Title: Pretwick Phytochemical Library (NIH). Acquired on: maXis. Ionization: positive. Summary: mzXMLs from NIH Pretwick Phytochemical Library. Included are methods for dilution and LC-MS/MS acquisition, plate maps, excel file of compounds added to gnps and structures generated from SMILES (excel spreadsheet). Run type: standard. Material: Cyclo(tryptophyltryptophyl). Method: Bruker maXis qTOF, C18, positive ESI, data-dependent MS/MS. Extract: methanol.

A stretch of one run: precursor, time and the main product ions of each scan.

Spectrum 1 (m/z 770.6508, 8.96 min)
108.081=47
122.094=45
129.987=22
158.966=40
161.101=22
164.979=22
181.807=23
213.005=20
216.122=23
217.104=48
226.951=100
294.931=34
426.828=24
430.927=23
437.190=20
446.691=23
708.472=22
766.503=27

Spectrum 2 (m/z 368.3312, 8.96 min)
97.101=67
108.878=95
155.142=95
197.083=37
202.193=98
268.964=100
285.297=72
322.160=95
325.312=86
340.163=72
350.179=77
366.316=70

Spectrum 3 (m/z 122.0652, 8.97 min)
105.070=21
106.066=84
107.072=100
108.073=23
118.066=18
120.084=14

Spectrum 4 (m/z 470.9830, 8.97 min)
116.052=29
129.986=6
140.142=7
142.898=9
159.991=8
170.066=7
172.114=100
173.119=17
184.883=10
204.099=6
208.076=9
216.178=10
286.039=8
288.026=10
329.027=7
329.168=8
354.094=7
469.387=19

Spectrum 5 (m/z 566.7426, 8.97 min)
121.989=37
158.963=93
164.869=39
181.040=37
184.897=50
219.028=39
226.950=86
227.953=39
299.146=37
310.305=39
346.313=40
398.237=37
515.353=46
533.869=49
563.374=100
563.748=38
564.381=55
564.849=39

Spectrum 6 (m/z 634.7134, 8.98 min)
122.132=23
156.820=28
158.966=38
191.147=21
226.951=100
255.240=21
257.995=23
262.103=20
283.255=39
398.146=20
430.025=19
489.341=20
547.353=21
598.908=31
601.995=19
631.418=20
631.665=32
632.381=19

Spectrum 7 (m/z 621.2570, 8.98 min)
106.947=63
128.950=56
132.095=70
205.167=58
262.248=51
277.959=81
297.277=64
331.211=56
430.281=63
457.466=53
510.270=56
551.085=63
584.376=82
603.710=58
618.385=76
618.430=96
619.419=100
619.625=56

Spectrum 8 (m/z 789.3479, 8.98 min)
122.097=100
130.159=52
158.966=59
189.094=43
207.102=41
215.076=49
226.946=61
236.096=43
243.940=78
261.083=45
269.105=43
277.150=39
279.091=80
311.948=39
315.897=48
505.280=46
588.636=40
623.921=44

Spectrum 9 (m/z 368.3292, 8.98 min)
120.077=69
144.133=79
194.883=75
205.150=100
237.168=98
238.214=65
285.290=58
307.158=87
323.148=50
324.331=48
325.054=25
329.110=71
338.165=63
341.173=48
366.408=73

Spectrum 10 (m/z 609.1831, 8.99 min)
200.956=51
202.895=52
215.088=47
225.114=55
226.960=48
236.999=48
255.224=49
283.259=74
283.287=100
324.928=44
343.139=48
371.158=50
576.392=48
576.899=50
577.363=62
601.468=45
606.697=46
607.516=54

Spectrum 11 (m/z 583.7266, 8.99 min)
96.864=20
106.952=37
107.969=25
158.967=100
166.984=24
181.051=25
211.200=30
237.199=30
243.941=37
265.974=25
316.935=22
415.271=27
432.998=21
524.835=37
548.318=30
579.287=21
580.514=22
581.507=20

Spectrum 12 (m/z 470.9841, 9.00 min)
116.053=34
117.058=23
123.121=16
128.145=30
134.995=21
140.887=18
144.810=16
172.114=100
174.110=16
197.970=16
221.048=21
284.017=17
286.030=26
288.019=19
298.341=21
393.158=16
429.208=17
469.313=27
